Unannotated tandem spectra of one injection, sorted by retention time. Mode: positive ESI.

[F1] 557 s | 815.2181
peaks = [(149.023, 0.178), (167.035, 0.149), (221.068, 0.176), (225.027, 0.150), (239.080, 0.334), (281.039, 0.190), (284.998, 0.172), (299.050, 0.525), (300.051, 0.134), (355.061, 1.000), (356.062, 0.330), (357.059, 0.164), (359.020, 0.228), (415.031, 0.167)]

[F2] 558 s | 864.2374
peaks = [(223.047, 0.177), (281.039, 0.042), (299.051, 0.131), (355.062, 0.305), (356.062, 0.114), (357.060, 0.055), (359.018, 0.078), (371.088, 0.051), (429.082, 0.076), (430.086, 0.047), (860.212, 0.457), (860.462, 0.047), (861.209, 1.000), (862.205, 0.349)]

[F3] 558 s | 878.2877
peaks = [(239.080, 0.111), (299.051, 0.160), (355.061, 0.463), (356.062, 0.203), (357.060, 0.114), (359.049, 0.319), (433.070, 0.306), (467.098, 0.339), (468.098, 0.155), (541.119, 1.000), (542.120, 0.456), (543.118, 0.320), (544.118, 0.116), (615.139, 0.102)]

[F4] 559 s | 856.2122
peaks = [(223.048, 0.041), (299.051, 0.048), (301.049, 0.037), (355.062, 0.120), (356.062, 0.115), (357.060, 0.146), (358.060, 0.060), (359.021, 0.040), (361.019, 0.046), (371.093, 0.036), (372.095, 0.035), (373.091, 0.050), (431.082, 0.040), (856.212, 1.000)]

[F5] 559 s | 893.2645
peaks = [(223.048, 0.145), (239.080, 0.144), (281.039, 0.115), (284.998, 0.114), (299.051, 0.309), (355.061, 1.000), (356.062, 0.321), (357.060, 0.185), (359.020, 0.267), (360.021, 0.102), (371.093, 0.238), (415.032, 0.094), (429.083, 0.236), (430.084, 0.111)]

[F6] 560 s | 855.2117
peaks = [(223.048, 0.081), (284.998, 0.068), (299.051, 0.105), (355.062, 0.269), (356.062, 0.200), (357.060, 0.210), (358.060, 0.061), (359.021, 0.090), (360.021, 0.063), (361.018, 0.061), (371.093, 0.078), (372.094, 0.062), (373.090, 0.070), (855.211, 1.000)]

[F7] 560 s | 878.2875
peaks = [(299.051, 0.140), (355.061, 0.361), (356.063, 0.144), (359.048, 0.352), (371.094, 0.099), (433.070, 0.320), (467.098, 0.397), (468.098, 0.151), (469.097, 0.101), (541.119, 1.000), (542.120, 0.449), (543.118, 0.322), (544.118, 0.124), (615.141, 0.157)]

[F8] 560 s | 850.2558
peaks = [(223.048, 0.203), (281.039, 0.120), (284.998, 0.163), (299.051, 0.316), (341.009, 0.113), (355.062, 1.000), (356.062, 0.358), (357.060, 0.198), (359.020, 0.301), (371.093, 0.351), (372.094, 0.129), (429.083, 0.242), (430.084, 0.100), (445.115, 0.102)]

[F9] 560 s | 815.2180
peaks = [(149.023, 0.193), (167.035, 0.216), (221.069, 0.193), (225.027, 0.203), (239.080, 0.427), (281.039, 0.194), (284.998, 0.282), (299.051, 0.619), (300.052, 0.173), (355.062, 1.000), (356.062, 0.359), (357.059, 0.181), (359.020, 0.260), (415.031, 0.178)]

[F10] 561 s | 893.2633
peaks = [(167.035, 0.107), (223.048, 0.133), (239.080, 0.129), (281.039, 0.095), (285.000, 0.156), (299.051, 0.270), (355.061, 1.000), (356.062, 0.291), (357.060, 0.195), (359.020, 0.261), (360.021, 0.107), (371.094, 0.202), (429.081, 0.216), (430.085, 0.127)]

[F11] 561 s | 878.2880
peaks = [(355.061, 0.202), (356.062, 0.094), (359.047, 0.345), (360.048, 0.107), (433.071, 0.276), (434.073, 0.097), (435.067, 0.081), (467.098, 0.336), (468.095, 0.121), (541.120, 1.000), (542.120, 0.507), (543.120, 0.281), (544.117, 0.087), (615.138, 0.114)]

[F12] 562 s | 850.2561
peaks = [(223.047, 0.212), (281.039, 0.131), (284.997, 0.157), (299.050, 0.318), (355.061, 1.000), (356.062, 0.338), (357.060, 0.203), (359.020, 0.320), (360.021, 0.097), (371.094, 0.354), (372.094, 0.140), (429.084, 0.235), (430.084, 0.111), (445.115, 0.111)]

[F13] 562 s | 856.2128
peaks = [(223.048, 0.071), (284.996, 0.053), (299.049, 0.096), (300.053, 0.050), (355.062, 0.144), (356.063, 0.147), (357.061, 0.204), (358.060, 0.101), (359.021, 0.074), (360.021, 0.051), (361.019, 0.067), (373.091, 0.068), (431.084, 0.054), (856.211, 1.000)]

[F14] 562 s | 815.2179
peaks = [(149.021, 0.117), (167.037, 0.120), (221.071, 0.164), (225.029, 0.125), (239.080, 0.375), (281.039, 0.238), (284.997, 0.185), (299.050, 0.469), (355.061, 1.000), (356.063, 0.243), (357.061, 0.143), (359.022, 0.247), (360.022, 0.114), (415.030, 0.129)]

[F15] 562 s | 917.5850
peaks = [(589.246, 0.154), (621.272, 1.000), (622.276, 0.340), (623.270, 0.141), (638.274, 0.154), (639.283, 0.584), (640.287, 0.238), (855.208, 0.133), (856.209, 0.296), (857.208, 0.275), (899.576, 0.266), (900.579, 0.182), (915.180, 0.428), (917.585, 0.484)]

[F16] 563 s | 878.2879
peaks = [(299.051, 0.116), (355.062, 0.240), (359.048, 0.317), (360.052, 0.123), (371.094, 0.087), (433.072, 0.257), (434.070, 0.113), (467.095, 0.308), (468.095, 0.157), (541.118, 1.000), (542.121, 0.420), (543.117, 0.267), (544.120, 0.101), (615.143, 0.152)]

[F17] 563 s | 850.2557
peaks = [(223.048, 0.181), (281.039, 0.112), (284.998, 0.158), (299.051, 0.311), (341.010, 0.117), (355.062, 1.000), (356.062, 0.371), (357.059, 0.190), (359.021, 0.333), (360.021, 0.108), (371.094, 0.391), (372.093, 0.125), (429.082, 0.263), (430.085, 0.120)]

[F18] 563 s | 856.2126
peaks = [(299.050, 0.080), (300.051, 0.047), (301.049, 0.048), (355.061, 0.168), (356.061, 0.137), (357.060, 0.180), (358.060, 0.087), (359.022, 0.047), (360.023, 0.048), (361.018, 0.075), (371.096, 0.051), (373.091, 0.050), (431.080, 0.055), (856.211, 1.000)]

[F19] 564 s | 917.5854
peaks = [(621.271, 1.000), (622.275, 0.346), (623.267, 0.086), (638.275, 0.144), (639.282, 0.571), (640.284, 0.200), (855.217, 0.122), (856.211, 0.245), (857.204, 0.220), (858.216, 0.123), (899.576, 0.256), (900.576, 0.158), (915.180, 0.773), (917.587, 0.390)]

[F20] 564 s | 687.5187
peaks = [(264.253, 0.019), (265.241, 0.020), (283.274, 0.016), (381.239, 0.030), (385.282, 0.046), (605.422, 0.041), (606.425, 0.016), (609.500, 0.065), (610.492, 0.027), (684.491, 0.018), (685.369, 0.016), (685.435, 0.035), (685.483, 0.074), (687.519, 1.000)]

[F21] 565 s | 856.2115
peaks = [(223.048, 0.069), (299.050, 0.077), (300.054, 0.067), (301.049, 0.072), (355.062, 0.216), (356.063, 0.216), (357.059, 0.231), (358.058, 0.078), (359.020, 0.066), (360.023, 0.057), (361.018, 0.073), (373.093, 0.093), (374.088, 0.052), (856.212, 1.000)]

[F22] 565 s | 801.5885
peaks = [(142.918, 0.015), (175.129, 0.012), (355.068, 0.014), (497.309, 0.011), (662.467, 0.013), (670.611, 0.016), (732.660, 0.015), (798.544, 0.014), (798.610, 0.033), (799.041, 0.017), (799.502, 0.015), (799.587, 0.020), (800.033, 0.017), (801.588, 1.000)]

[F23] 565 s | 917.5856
peaks = [(621.272, 1.000), (622.272, 0.374), (623.273, 0.122), (638.278, 0.200), (639.281, 0.622), (640.288, 0.229), (751.536, 0.103), (856.210, 0.113), (857.211, 0.136), (899.571, 0.281), (900.578, 0.188), (915.176, 0.216), (915.655, 0.329), (917.585, 0.566)]

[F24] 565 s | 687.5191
peaks = [(142.914, 0.119), (219.161, 0.094), (381.231, 0.449), (382.233, 0.139), (385.270, 0.108), (568.470, 0.095), (605.415, 0.260), (609.498, 0.225), (610.488, 0.173), (684.464, 0.145), (684.533, 0.213), (685.379, 0.108), (685.483, 0.829), (687.518, 1.000)]

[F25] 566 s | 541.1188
peaks = [(142.916, 0.030), (149.022, 0.022), (167.037, 0.013), (281.036, 0.014), (283.034, 0.022), (299.051, 0.040), (300.049, 0.035), (301.049, 0.060), (302.051, 0.014), (417.029, 0.016), (470.471, 0.015), (538.532, 0.112), (539.535, 0.062), (541.119, 1.000)]

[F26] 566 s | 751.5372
peaks = [(262.238, 0.009), (311.252, 0.008), (313.261, 0.016), (329.236, 0.013), (355.062, 0.008), (495.291, 0.084), (496.290, 0.021), (497.304, 0.173), (498.311, 0.036), (499.314, 0.009), (680.450, 0.010), (748.583, 0.008), (749.540, 0.019), (751.536, 1.000)]

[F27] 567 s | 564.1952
peaks = [(109.074, 0.201), (219.157, 0.173), (282.268, 0.679), (310.299, 0.374), (311.247, 0.408), (313.263, 1.000), (314.265, 0.208), (549.482, 0.229), (560.517, 0.190), (561.132, 0.177), (561.402, 0.338), (561.520, 0.766), (562.400, 0.248), (562.532, 0.799)]

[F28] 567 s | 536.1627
peaks = [(147.044, 0.136), (149.023, 0.293), (167.035, 0.218), (223.046, 0.076), (225.026, 0.095), (239.082, 0.115), (281.039, 0.337), (282.040, 0.096), (299.051, 1.000), (300.051, 0.260), (301.050, 0.125), (344.967, 0.225), (359.020, 0.112), (415.029, 0.188)]

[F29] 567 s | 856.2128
peaks = [(223.047, 0.057), (299.050, 0.084), (301.049, 0.063), (355.062, 0.171), (356.064, 0.171), (357.059, 0.225), (358.058, 0.085), (359.017, 0.062), (361.021, 0.075), (373.089, 0.094), (431.082, 0.070), (792.595, 0.094), (853.562, 0.127), (856.213, 1.000)]

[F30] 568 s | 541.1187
peaks = [(149.021, 0.021), (167.035, 0.025), (281.040, 0.016), (282.040, 0.013), (283.034, 0.020), (299.049, 0.033), (300.051, 0.029), (301.049, 0.066), (302.049, 0.013), (346.965, 0.014), (417.027, 0.012), (538.533, 0.086), (539.535, 0.043), (541.118, 1.000)]

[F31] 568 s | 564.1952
peaks = [(123.092, 0.183), (282.269, 0.738), (310.302, 0.433), (311.187, 0.182), (311.248, 0.440), (311.297, 0.265), (313.263, 0.546), (326.329, 0.170), (560.508, 0.159), (561.391, 0.662), (561.453, 0.329), (561.516, 1.000), (562.394, 0.404), (562.530, 0.883)]

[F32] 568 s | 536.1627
peaks = [(147.043, 0.122), (149.023, 0.279), (167.035, 0.288), (281.040, 0.326), (282.268, 0.121), (299.051, 1.000), (300.051, 0.238), (301.049, 0.142), (341.013, 0.070), (344.968, 0.158), (345.970, 0.089), (359.023, 0.131), (415.029, 0.188), (534.503, 0.150)]

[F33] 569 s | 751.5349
peaks = [(142.915, 0.096), (394.323, 0.036), (495.293, 0.069), (497.305, 0.135), (498.307, 0.045), (632.563, 0.035), (633.562, 0.038), (672.582, 0.025), (680.447, 0.031), (747.569, 0.024), (748.572, 0.125), (749.537, 0.294), (749.644, 0.029), (751.536, 1.000)]

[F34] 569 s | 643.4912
peaks = [(81.039, 0.018), (142.915, 0.018), (160.054, 0.025), (262.241, 0.045), (313.204, 0.044), (341.254, 0.060), (351.220, 0.039), (361.224, 0.021), (543.490, 0.025), (622.444, 0.025), (640.512, 0.035), (641.459, 0.025), (641.562, 0.022), (643.492, 1.000)]

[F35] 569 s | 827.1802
peaks = [(80.918, 0.178), (142.916, 1.000), (565.341, 0.100), (601.314, 0.235), (602.322, 0.102), (603.310, 0.116), (637.290, 0.221), (638.300, 0.102), (639.289, 0.129), (675.266, 0.100), (681.270, 0.102), (719.250, 0.083), (755.226, 0.087), (791.207, 0.082)]

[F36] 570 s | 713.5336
peaks = [(219.157, 0.012), (262.238, 0.009), (586.478, 0.009), (587.486, 0.011), (635.515, 0.017), (693.672, 0.009), (710.557, 0.013), (710.663, 0.015), (711.174, 0.015), (711.431, 0.013), (711.481, 0.024), (711.548, 0.011), (711.815, 0.011), (713.534, 1.000)]

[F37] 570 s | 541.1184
peaks = [(149.023, 0.052), (167.033, 0.038), (282.271, 0.041), (283.270, 0.089), (299.050, 0.052), (300.054, 0.041), (308.240, 0.033), (357.056, 0.053), (468.458, 0.036), (470.462, 0.038), (538.262, 0.039), (538.534, 1.000), (539.537, 0.427), (541.119, 1.000)]

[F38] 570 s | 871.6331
peaks = [(142.915, 0.025), (355.067, 0.021), (357.062, 0.027), (525.343, 0.033), (527.346, 0.036), (564.330, 0.019), (637.273, 0.021), (868.276, 0.022), (868.640, 0.018), (868.680, 0.026), (869.228, 0.206), (869.555, 0.017), (869.656, 0.027), (871.631, 1.000)]

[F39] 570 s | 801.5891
peaks = [(142.918, 0.033), (525.349, 0.039), (543.363, 0.030), (561.324, 0.036), (579.333, 0.030), (597.294, 0.036), (599.300, 0.040), (662.442, 0.059), (733.652, 0.029), (797.617, 0.092), (798.603, 0.159), (799.479, 0.033), (799.601, 0.121), (801.590, 1.000)]

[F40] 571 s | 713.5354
peaks = [(129.046, 0.005), (219.158, 0.007), (407.249, 0.005), (412.308, 0.006), (635.516, 0.013), (643.415, 0.005), (648.421, 0.009), (710.488, 0.005), (710.534, 0.006), (711.164, 0.008), (711.438, 0.010), (711.500, 0.014), (711.998, 0.006), (713.535, 1.000)]

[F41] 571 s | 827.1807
peaks = [(80.919, 0.128), (142.916, 1.000), (565.335, 0.112), (601.314, 0.270), (602.322, 0.113), (603.317, 0.143), (604.311, 0.079), (637.292, 0.221), (639.292, 0.235), (675.269, 0.113), (681.278, 0.122), (719.247, 0.139), (755.229, 0.111), (791.204, 0.084)]

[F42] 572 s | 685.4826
peaks = [(142.916, 0.036), (272.125, 0.057), (339.187, 0.087), (381.234, 0.520), (382.237, 0.102), (383.246, 0.062), (542.487, 0.030), (614.507, 0.026), (643.440, 0.043), (682.456, 0.027), (682.531, 0.035), (683.525, 0.863), (685.481, 1.000)]

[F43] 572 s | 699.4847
peaks = [(223.051, 0.068), (299.054, 0.142), (341.012, 0.090), (355.063, 0.354), (356.061, 0.117), (359.019, 0.136), (429.083, 0.078), (535.270, 0.079), (613.443, 0.310), (614.449, 0.121), (696.532, 0.491), (697.468, 0.072), (697.528, 0.214), (699.488, 1.000)]

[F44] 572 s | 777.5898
peaks = [(164.898, 0.027), (223.049, 0.035), (281.036, 0.023), (284.994, 0.026), (299.054, 0.054), (355.061, 0.119), (356.060, 0.037), (359.019, 0.028), (360.026, 0.026), (371.096, 0.049), (497.303, 0.033), (521.309, 0.035), (775.569, 0.030), (777.586, 1.000)]

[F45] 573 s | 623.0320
peaks = [(269.923, 0.055), (289.931, 0.072), (331.944, 0.116), (351.952, 0.086), (393.965, 0.197), (413.972, 0.127), (415.967, 0.148), (455.983, 0.196), (475.991, 0.176), (477.984, 0.253), (540.003, 0.805), (541.008, 0.108), (558.015, 0.311), (623.032, 1.000)]

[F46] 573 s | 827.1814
peaks = [(80.918, 0.192), (142.916, 1.000), (565.339, 0.148), (601.316, 0.311), (603.317, 0.159), (637.294, 0.217), (638.295, 0.098), (639.293, 0.195), (675.266, 0.101), (681.276, 0.103), (683.269, 0.084), (719.249, 0.112), (755.225, 0.077), (791.205, 0.125)]

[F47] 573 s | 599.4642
peaks = [(133.075, 0.009), (282.265, 0.007), (329.200, 0.012), (343.288, 0.008), (347.184, 0.007), (358.233, 0.008), (596.616, 0.007), (597.239, 0.008), (597.459, 0.013), (599.464, 1.000)]

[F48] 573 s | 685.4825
peaks = [(381.231, 0.091), (683.437, 0.035), (683.525, 1.000), (685.486, 0.185)]

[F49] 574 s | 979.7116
peaks = [(164.902, 0.040), (186.090, 0.031), (975.729, 0.105), (976.279, 0.045), (976.732, 0.080), (977.122, 0.085), (977.302, 0.030), (978.126, 0.124), (979.714, 1.000)]

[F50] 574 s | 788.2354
peaks = [(223.049, 0.148), (292.292, 0.098), (299.052, 0.176), (355.063, 0.394), (356.064, 0.125), (359.026, 0.082), (371.089, 0.107), (372.094, 0.071), (429.078, 0.095), (784.584, 1.000), (785.194, 0.103), (785.592, 0.898), (786.597, 0.253), (788.238, 0.112)]

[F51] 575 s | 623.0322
peaks = [(331.944, 0.076), (351.953, 0.061), (393.964, 0.129), (413.972, 0.095), (415.965, 0.090), (455.982, 0.131), (457.982, 0.060), (475.990, 0.191), (477.986, 0.294), (540.004, 0.796), (541.003, 0.074), (558.017, 0.279), (620.495, 0.074), (623.032, 1.000)]

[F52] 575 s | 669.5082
peaks = [(142.915, 0.005), (355.061, 0.010), (359.015, 0.007), (622.029, 0.006), (666.440, 0.006), (667.461, 0.008), (667.513, 0.006), (669.508, 1.000)]

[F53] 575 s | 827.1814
peaks = [(80.918, 0.164), (142.916, 1.000), (565.337, 0.129), (601.316, 0.315), (602.319, 0.112), (603.313, 0.152), (637.290, 0.243), (639.290, 0.217), (640.296, 0.086), (675.266, 0.091), (681.271, 0.080), (717.253, 0.090), (755.224, 0.087), (791.199, 0.097)]

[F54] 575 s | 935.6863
peaks = [(149.022, 0.007), (281.234, 0.006), (331.250, 0.008), (332.258, 0.012), (355.061, 0.008), (615.297, 0.006), (617.267, 0.006), (641.221, 0.006), (661.264, 0.053), (662.273, 0.010), (931.705, 0.020), (932.712, 0.019), (933.198, 0.006), (935.685, 1.000)]

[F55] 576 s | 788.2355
peaks = [(223.048, 0.151), (237.063, 0.140), (284.996, 0.135), (299.050, 0.265), (355.061, 0.739), (356.065, 0.184), (357.055, 0.093), (359.020, 0.160), (371.092, 0.315), (372.095, 0.093), (429.084, 0.154), (784.580, 1.000), (785.586, 0.613), (786.596, 0.208)]

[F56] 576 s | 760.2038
peaks = [(223.048, 0.565), (225.029, 0.204), (281.040, 0.259), (284.997, 0.278), (297.072, 0.155), (299.051, 0.659), (300.051, 0.144), (355.061, 1.000), (356.062, 0.390), (357.060, 0.208), (359.019, 0.163), (371.093, 0.354), (372.095, 0.125), (429.084, 0.199)]

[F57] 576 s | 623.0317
peaks = [(331.944, 0.089), (393.965, 0.188), (413.972, 0.142), (415.967, 0.091), (455.982, 0.132), (475.991, 0.148), (477.986, 0.307), (540.003, 0.883), (541.006, 0.122), (558.015, 0.240), (619.492, 0.156), (620.497, 0.150), (621.498, 0.070), (623.032, 1.000)]

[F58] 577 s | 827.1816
peaks = [(80.918, 0.162), (142.916, 1.000), (565.336, 0.126), (601.318, 0.296), (602.319, 0.152), (603.314, 0.205), (637.295, 0.236), (638.289, 0.117), (639.288, 0.203), (675.273, 0.100), (681.272, 0.145), (717.252, 0.099), (755.223, 0.132), (791.198, 0.110)]

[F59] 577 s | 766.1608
peaks = [(223.048, 0.068), (224.049, 0.044), (225.044, 0.059), (299.051, 0.070), (300.054, 0.044), (301.048, 0.079), (302.049, 0.041), (355.061, 0.082), (356.063, 0.056), (357.060, 0.138), (358.058, 0.069), (371.091, 0.033), (373.095, 0.036), (766.161, 1.000)]

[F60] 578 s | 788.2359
peaks = [(223.048, 0.187), (237.064, 0.632), (284.997, 0.211), (299.050, 0.464), (341.006, 0.127), (355.061, 1.000), (356.063, 0.237), (357.060, 0.128), (359.021, 0.323), (371.093, 0.334), (429.082, 0.300), (430.083, 0.124), (785.600, 0.201), (786.613, 0.129)]

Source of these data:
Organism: Cyanobacteria
Acquired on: maXis
Study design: Cyanobacteria crude extracts and solid-phase extraction (SPE) fractions were analysed by LC-MS/MS for molecular networking. The runs include extracts, fractions, pooled QC and methanol blanks, with no designed comparison between conditions.
Preparation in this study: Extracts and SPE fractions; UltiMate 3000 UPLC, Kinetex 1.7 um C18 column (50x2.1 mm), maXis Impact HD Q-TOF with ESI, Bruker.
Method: C18 reversed phase, ESI, maXis Q-TOF
Project: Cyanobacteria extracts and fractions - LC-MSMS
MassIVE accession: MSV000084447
